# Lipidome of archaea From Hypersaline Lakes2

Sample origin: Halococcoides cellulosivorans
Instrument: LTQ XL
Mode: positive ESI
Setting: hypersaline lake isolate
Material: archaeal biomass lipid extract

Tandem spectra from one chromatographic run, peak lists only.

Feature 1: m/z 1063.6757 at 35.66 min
m_z = [221.222,309.347,341.263,353.293,385.329,397.314,485.195,811.528,975.642,1019.758];
h = [48,79,65,60,100,50,49,75,62,67];

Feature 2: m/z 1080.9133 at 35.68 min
m_z = [265.208,309.338,341.414,353.346,385.309,811.522,999.876,1000.988,1063.708,1064.779];
h = [5,4,4,4,5,4,58,33,100,48];

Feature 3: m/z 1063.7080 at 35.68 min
m_z = [265.184,309.267,341.415,353.209,385.460,441.439,485.411,811.583,975.737,1019.866];
h = [71,74,87,51,100,74,60,88,54,74];

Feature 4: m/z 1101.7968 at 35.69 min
m_z = [837.885,1000.009,1001.013,1099.894];
h = [72,57,57,100];

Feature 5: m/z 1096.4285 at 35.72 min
m_z = [994.917,995.763,996.694,997.673,998.744,999.804,1015.965,1076.653,1077.644,1078.781];
h = [15,66,47,100,11,9,17,46,96,20];

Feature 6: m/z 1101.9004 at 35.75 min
m_z = [837.839,999.977,1000.937,1099.681];
h = [44,40,62,100];

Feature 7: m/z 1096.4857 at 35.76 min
m_z = [994.630,995.604,996.752,997.705,998.733,1015.940,1074.034,1076.751,1077.669,1078.847];
h = [5,60,36,100,13,21,4,59,72,16];

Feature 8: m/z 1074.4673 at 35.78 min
m_z = [653.510,815.071,832.564,912.587,964.273,993.914,994.599,1051.557,1071.972];
h = [5,2,3,13,3,10,100,4,5];

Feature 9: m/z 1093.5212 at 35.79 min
m_z = [832.613,912.565,994.677,995.642,1073.390,1074.394,1075.522];
h = [2,2,100,28,3,39,4];

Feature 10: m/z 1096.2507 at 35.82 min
m_z = [994.603,995.611,996.708,997.650,998.714,1015.879,1076.128,1076.801,1077.674,1078.867];
h = [11,68,69,100,8,12,36,58,55,10];

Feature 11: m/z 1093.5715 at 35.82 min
m_z = [912.592,994.676,995.665,1073.897,1074.562,1075.579];
h = [2,100,25,9,31,3];

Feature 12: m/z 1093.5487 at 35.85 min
m_z = [912.556,994.683,995.699,1073.691,1074.449,1075.542];
h = [3,100,20,5,37,3];

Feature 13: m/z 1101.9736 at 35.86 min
m_z = [838.929,999.978,1000.920,1002.056,1099.882];
h = [38,68,97,41,100];

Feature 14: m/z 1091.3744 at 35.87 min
m_z = [994.641,1001.838,1024.932,1053.855,1072.201,1075.897,1079.806,1080.936,1082.021,1088.944];
h = [100,4,8,5,6,18,6,8,5,46];

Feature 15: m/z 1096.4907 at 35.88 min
m_z = [994.978,995.670,996.731,997.707,998.690,999.981,1015.849,1076.495,1077.480,1078.795];
h = [10,47,29,92,11,8,13,19,100,11];

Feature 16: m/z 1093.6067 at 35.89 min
m_z = [994.676,995.651,1073.527,1074.489,1075.543];
h = [100,24,4,39,4];

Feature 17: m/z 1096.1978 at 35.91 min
m_z = [994.921,995.683,996.685,997.582,998.329,1015.785,1075.520,1076.502,1077.538,1078.717];
h = [27,60,57,100,7,12,5,58,66,10];

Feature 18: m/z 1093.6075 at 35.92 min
m_z = [994.646,995.703,1073.705,1074.498,1075.541];
h = [100,32,8,36,2];

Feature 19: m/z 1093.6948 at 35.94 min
m_z = [994.648,995.628,1073.681,1074.425,1075.523];
h = [100,34,6,44,5];

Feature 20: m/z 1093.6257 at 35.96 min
m_z = [912.521,994.160,994.773,995.646,1073.636,1074.439,1075.508];
h = [2,14,100,26,5,45,3];

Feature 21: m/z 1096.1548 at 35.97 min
m_z = [994.759,995.704,996.650,997.606,998.718,1015.902,1074.527,1075.950,1076.615,1077.597];
h = [31,70,93,100,7,9,7,27,76,76];

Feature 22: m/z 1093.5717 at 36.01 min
m_z = [912.673,994.677,995.765,1073.656,1074.424,1075.503];
h = [3,100,21,5,36,3];

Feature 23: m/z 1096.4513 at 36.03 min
m_z = [995.115,995.736,996.761,997.639,998.687,999.922,1015.752,1076.562,1077.485,1078.723];
h = [20,50,48,100,18,9,10,16,72,10];

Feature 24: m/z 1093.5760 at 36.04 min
m_z = [912.605,994.629,995.721,1073.765,1074.514,1075.732];
h = [2,100,19,9,32,2];

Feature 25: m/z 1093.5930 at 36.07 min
m_z = [912.639,993.970,994.613,995.618,1073.696,1074.522];
h = [2,8,100,18,6,39];

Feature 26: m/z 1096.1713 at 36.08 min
m_z = [994.510,995.499,996.579,997.655,998.749,1015.851,1075.662,1076.478,1077.531,1078.686];
h = [16,54,100,77,8,7,14,57,55,12];

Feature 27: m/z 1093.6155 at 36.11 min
m_z = [912.499,994.607,995.725,1073.919,1074.545];
h = [2,100,16,9,33];

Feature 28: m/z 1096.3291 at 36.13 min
m_z = [994.941,995.721,996.683,997.632,998.753,1015.792,1075.711,1076.461,1077.509,1078.786];
h = [17,50,63,100,14,8,8,55,72,10];

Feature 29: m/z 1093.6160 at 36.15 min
m_z = [912.526,994.645,995.654,1073.873,1074.483,1075.563];
h = [2,100,23,8,33,3];

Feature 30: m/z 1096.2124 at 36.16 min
m_z = [951.746,994.747,995.763,996.827,997.656,998.738,1074.405,1075.831,1076.565,1077.626];
h = [9,19,86,100,95,12,10,25,79,75];
